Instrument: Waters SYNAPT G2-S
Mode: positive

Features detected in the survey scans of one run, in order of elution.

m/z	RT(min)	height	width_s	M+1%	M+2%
267.101	3.06	2.1e3	4	-	-
133.065	3.06	1.9e3	4	-	-
285.112	3.06	1.9e3	4	-	-
365.102	3.06	1.7e3	4	-	-
479.167	3.06	1.6e3	4	-	-
883.202	3.06	1.0e3	4	-	-
321.168	3.06	6.7e2	12	-	-
411.155	3.08	5.6e3	6	-	-
465.074	3.08	3.4e3	4	-	-
435.113	3.08	3.3e3	4	-	-
669.141	3.08	3.1e3	4	59	-
464.066	3.08	2.2e3	4	-	-
144.081	3.08	7.1e2	7	-	-
246.044	3.08	5.7e2	5	-	-
319.058	3.08	5.2e2	4	-	-
547.069	3.09	3.9e3	4	31	-
313.163	3.09	1.5e3	5	-	-
244.029	3.09	1.4e3	5	13	-
193.159	3.09	8.1e2	8	-	-
692.123	3.09	7.9e2	4	-	-
667.299	3.09	7.3e2	3	-	-
188.073	3.09	5.8e2	7	-	-
293.042	3.09	4.6e2	9	-	-
203.069	3.09	4.1e2	11	-	-
255.159	3.09	3.9e2	8	-	-
181.086	3.11	2.7e3	5	-	-
471.089	3.11	2.1e3	3	-	-
299.055	3.11	1.3e3	4	-	-
302.197	3.11	1.2e3	5	-	-
121.065	3.11	8.3e2	8	-	-
413.214	3.11	6.5e2	7	-	-
237.124	3.13	8.2e3	4	13	-
279.134	3.13	5.0e3	4	-	-
195.113	3.13	1.5e3	3	-	-
150.092	3.13	1.4e3	6	-	-
276.127	3.13	1.1e3	5	-	-
182.118	3.13	5.1e2	4	-	-
164.071	3.13	4.3e2	7	-	-
370.222	3.13	3.5e2	9	-	-
204.102	3.15	1.6e3	4	-	-
105.070	3.15	1.1e3	9	-	-
311.144	3.15	7.7e2	5	-	-
234.150	3.15	5.3e2	7	-	-
327.135	3.15	4.0e2	4	-	-
267.102	3.16	9.0e3	5	-	-
365.102	3.16	7.9e3	4	19	-
226.144	3.16	7.8e3	4	14	-
133.065	3.16	7.4e3	4	-	-
147.045	3.16	5.3e3	4	-	-
339.123	3.16	5.2e3	5	24	-
255.102	3.16	4.7e3	5	19	-
285.113	3.16	3.6e3	5	-	-
859.241	3.16	3.6e3	6	45	-
401.123	3.16	2.7e3	5	22	-
347.092	3.16	2.6e3	4	-	-
165.055	3.16	2.4e3	3	-	-
263.055	3.16	2.3e3	5	-	-
219.066	3.16	2.0e3	5	-	-
189.055	3.16	2.0e3	4	-	-
337.107	3.16	1.6e3	4	-	-
133.102	3.16	1.5e3	6	-	-
151.112	3.16	1.4e3	4	-	-
193.122	3.16	9.6e2	5	-	-
137.060	3.16	9.5e2	5	-	-
253.144	3.16	8.1e2	4	-	-
555.049	3.16	7.8e2	9	-	-
194.066	3.16	6.2e2	4	-	-
135.044	3.16	4.4e2	4	-	-
219.104	3.16	4.1e2	7	-	-
180.139	3.16	3.7e2	8	-	-
149.060	3.18	2.1e3	11	-	-
260.103	3.18	1.3e3	4	-	-
211.133	3.18	9.5e2	4	-	-
517.114	3.18	8.6e2	5	-	-
1133.111	3.18	7.8e2	5	-	-
394.150	3.18	7.6e2	4	-	-
1132.116	3.18	7.0e2	7	134	-
199.022	3.18	6.9e2	5	-	-
410.181	3.18	5.9e2	5	-	-
346.169	3.18	5.1e2	10	-	-
217.049	3.18	4.1e2	4	-	-
355.118	3.18	3.6e2	6	-	-
259.097	3.20	2.9e3	4	-	-
452.155	3.20	1.3e3	7	-	-
457.112	3.20	5.0e2	7	-	-
163.112	3.22	8.7e3	5	12	-
121.102	3.22	5.0e3	5	10	-
240.159	3.22	3.9e3	6	13	-
110.061	3.22	3.5e3	5	-	-
135.117	3.22	2.6e3	5	-	-
191.144	3.22	2.4e3	5	-	-
192.139	3.22	2.3e3	5	-	-
145.101	3.22	1.9e3	5	-	-
280.152	3.22	1.6e3	5	-	-
294.109	3.22	1.5e3	4	-	-
119.086	3.22	1.3e3	6	-	-
165.128	3.22	1.0e3	7	-	-
173.133	3.22	9.9e2	6	-	-
273.112	3.22	9.2e2	4	-	-
109.065	3.22	8.7e2	7	-	-
